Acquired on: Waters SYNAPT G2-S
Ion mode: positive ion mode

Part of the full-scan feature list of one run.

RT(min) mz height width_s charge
10.63 820.399 1.5e3 26 -
10.63 506.280 1.2e3 30 -
10.63 188.176 1.1e3 42 -
10.70 326.377 1.0e3 26 -
10.78 280.095 3.9e3 46 -
10.84 123.056 3.6e3 25 -
10.84 687.200 3.5e3 38 -
10.84 131.090 2.5e3 25 -
10.84 189.135 2.4e3 30 -
10.84 834.426 2.0e3 26 -
10.84 847.431 1.8e3 25 -
10.84 519.313 1.7e3 42 -
10.90 116.071 5.5e3 16 -
10.90 102.056 5.4e3 38 -
10.90 672.331 1.2e3 21 -
10.98 806.566 6.1e3 17 1
10.98 310.176 6.0e3 38 -
10.98 204.087 5.5e3 21 -
10.98 126.055 5.4e3 17 -
10.98 240.232 5.3e3 54 -
10.98 186.106 5.1e3 64 -
10.98 367.197 4.5e3 12 -
10.98 786.596 4.0e3 17 1
10.98 784.580 2.2e3 42 -
10.98 268.263 2.2e3 68 -
10.98 341.017 1.6e3 76 -
11.05 816.413 2.3e3 25 -
11.05 226.180 1.8e3 38 -
11.05 829.395 1.8e3 30 -
11.05 144.139 1.8e3 30 -
11.05 209.154 1.6e3 38 -
11.05 755.372 1.5e3 26 -
11.13 203.052 5.8e3 21 -
11.13 629.822 4.1e3 17 2
11.13 381.103 3.4e3 25 -
11.13 300.202 2.3e3 68 -
11.19 331.111 5.9e3 16 -
11.27 763.352 4.6e3 21 -
11.27 780.549 4.6e3 42 1
11.27 331.208 4.2e3 30 -
11.27 767.359 2.8e3 38 -
11.27 745.375 2.0e3 56 -
11.34 200.040 6.6e3 30 -
11.34 774.346 6.1e3 17 2
11.34 340.159 5.5e3 16 -
11.34 651.805 2.9e3 17 2
11.34 365.276 2.1e3 21 -
11.40 785.337 3.8e3 21 -
11.48 831.360 1.5e3 30 -
11.54 828.549 2.1e3 38 -
11.62 217.104 2.1e3 42 -
11.62 822.381 2.1e3 30 -
11.69 369.249 2.0e3 16 -
11.77 185.128 3.2e3 21 -
11.77 808.575 2.3e3 65 -
11.83 156.077 5.1e3 65 -
11.83 418.239 4.3e3 25 -
11.83 264.090 3.3e3 39 -
11.83 835.237 3.2e3 120 -
11.83 831.419 2.3e3 46 -
11.83 281.051 1.8e3 69 -
11.89 258.110 3.4e3 56 -
11.89 358.106 3.1e3 39 -
11.89 102.092 2.4e3 77 -
11.98 760.581 6.6e3 34 -
11.98 349.071 6.3e3 30 -
11.98 333.086 5.3e3 39 -
11.98 186.106 4.1e3 34 -
11.98 806.568 3.6e3 47 -
11.98 788.379 3.0e3 63 -
11.98 696.358 2.4e3 39 -
11.98 209.154 2.1e3 44 -
12.04 429.090 6.7e3 21 -
12.04 794.390 3.4e3 25 -
12.04 801.394 2.9e3 21 -
12.04 826.397 2.0e3 42 -
12.04 762.215 2.0e3 39 -
12.04 846.429 1.9e3 35 -
12.04 765.399 1.8e3 26 -
12.12 261.144 6.1e3 23 -
12.12 782.565 4.8e3 34 -
12.12 686.199 4.6e3 95 1
12.12 222.133 3.7e3 60 -
12.19 240.232 5.6e3 69 -
12.19 761.587 2.1e3 30 -
12.19 297.144 1.7e3 23 -
12.27 147.113 6.4e3 16 -
12.27 845.410 5.5e3 12 -
12.27 806.391 4.6e3 16 -
12.27 840.390 4.3e3 21 -
12.27 821.404 2.8e3 46 -
12.27 268.263 2.4e3 65 -
12.27 844.425 1.7e3 30 -
12.33 635.769 6.4e3 21 2
12.33 374.214 5.6e3 30 -
12.33 675.774 5.1e3 26 -
12.33 116.071 4.3e3 52 -
12.33 346.208 2.6e3 21 -
12.33 118.087 2.5e3 81 -
12.39 272.171 6.5e3 25 -
12.39 144.102 5.3e3 21 -
12.39 400.229 3.7e3 21 -
12.39 805.397 2.6e3 56 -
12.48 230.096 6.6e3 21 -
12.48 472.179 3.7e3 35 -
12.48 129.103 3.2e3 64 -
12.48 397.255 3.0e3 25 -
12.48 828.441 2.8e3 42 -
12.54 565.137 6.4e3 17 -
12.62 295.150 4.7e3 26 -
12.62 606.092 3.8e3 17 -
12.62 578.625 3.4e3 17 -
12.62 277.139 2.9e3 21 -
12.68 777.391 1.9e3 39 -
12.77 761.218 3.9e3 93 -
12.77 601.332 1.9e3 51 -
12.83 835.427 3.5e3 16 -
12.83 827.049 3.1e3 25 -
12.83 794.390 3.0e3 30 -
12.83 801.353 2.7e3 30 -
12.83 848.951 2.5e3 46 -
12.83 801.408 2.1e3 86 -
12.83 840.062 2.0e3 42 -
12.98 511.297 1.8e3 30 -
13.04 162.956 6.7e3 17 -
13.18 136.062 6.3e3 26 -
13.18 793.394 5.2e3 21 -
13.18 828.684 2.6e3 26 -
13.18 799.408 2.2e3 21 -
13.18 771.263 2.1e3 34 -
13.18 286.087 2.0e3 17 -
13.18 222.133 1.9e3 21 -
13.18 168.990 1.9e3 25 -
13.26 848.216 3.4e3 21 -
13.26 809.407 2.7e3 63 -
13.26 803.403 2.6e3 21 -
13.26 762.217 2.3e3 63 -
13.33 825.387 2.3e3 25 -
13.39 826.932 3.5e3 42 -
13.39 826.178 2.9e3 38 -
13.47 357.121 3.5e3 21 -
13.47 112.051 3.0e3 16 -
13.53 797.373 6.1e3 42 -
13.53 656.382 4.2e3 17 -
13.62 832.611 4.5e3 25 -
13.68 832.245 6.0e3 17 -
13.68 846.114 4.9e3 26 -
13.68 835.759 4.8e3 26 -
13.68 832.701 3.7e3 30 -
13.76 843.252 6.7e3 25 -
13.76 848.792 6.6e3 39 -
13.76 848.404 6.4e3 34 -
13.76 766.880 4.9e3 30 -
13.76 845.151 4.8e3 39 -
13.76 847.853 4.4e3 35 -
13.76 848.321 3.8e3 42 -
13.76 837.945 3.5e3 34 -
13.76 808.098 3.4e3 35 -
13.82 803.756 6.8e3 35 -
13.82 842.246 5.1e3 34 -
13.82 844.750 5.0e3 47 -
13.82 844.056 4.9e3 47 -
13.82 842.992 4.9e3 25 2
13.82 845.344 4.4e3 30 -
13.82 847.746 4.3e3 35 -
13.82 845.196 4.2e3 42 -
13.82 843.202 3.8e3 38 3
13.82 799.912 3.8e3 25 -
13.82 756.361 3.5e3 67 -
13.89 806.004 6.7e3 25 1
13.89 802.388 6.6e3 26 -
13.89 764.820 6.4e3 17 -
13.89 841.651 6.4e3 30 -
13.89 840.958 6.1e3 37 3
13.89 756.003 6.0e3 21 -
13.89 841.416 5.6e3 42 -
13.89 798.571 5.4e3 34 -
13.89 801.480 5.4e3 26 -
13.89 801.184 5.3e3 38 -
13.89 832.646 5.2e3 38 -
13.89 731.867 5.1e3 38 -
13.89 783.368 4.9e3 47 -
13.89 839.160 4.6e3 38 -
13.89 801.621 4.5e3 17 -
13.89 842.634 4.3e3 30 -
13.89 755.874 4.2e3 30 -
13.89 766.629 3.9e3 30 2
13.89 803.580 3.8e3 26 -
13.89 756.126 3.7e3 30 -
13.89 799.996 3.5e3 30 -
13.89 841.546 3.2e3 51 -
13.97 765.000 5.9e3 30 -
13.97 810.694 5.0e3 22 -
13.97 797.442 4.7e3 30 -
13.97 785.388 4.7e3 39 -
13.97 839.897 4.4e3 47 -
13.97 847.971 3.0e3 68 -
14.03 809.797 5.9e3 25 -
14.03 799.578 5.3e3 63 -
14.03 764.136 4.3e3 33 -
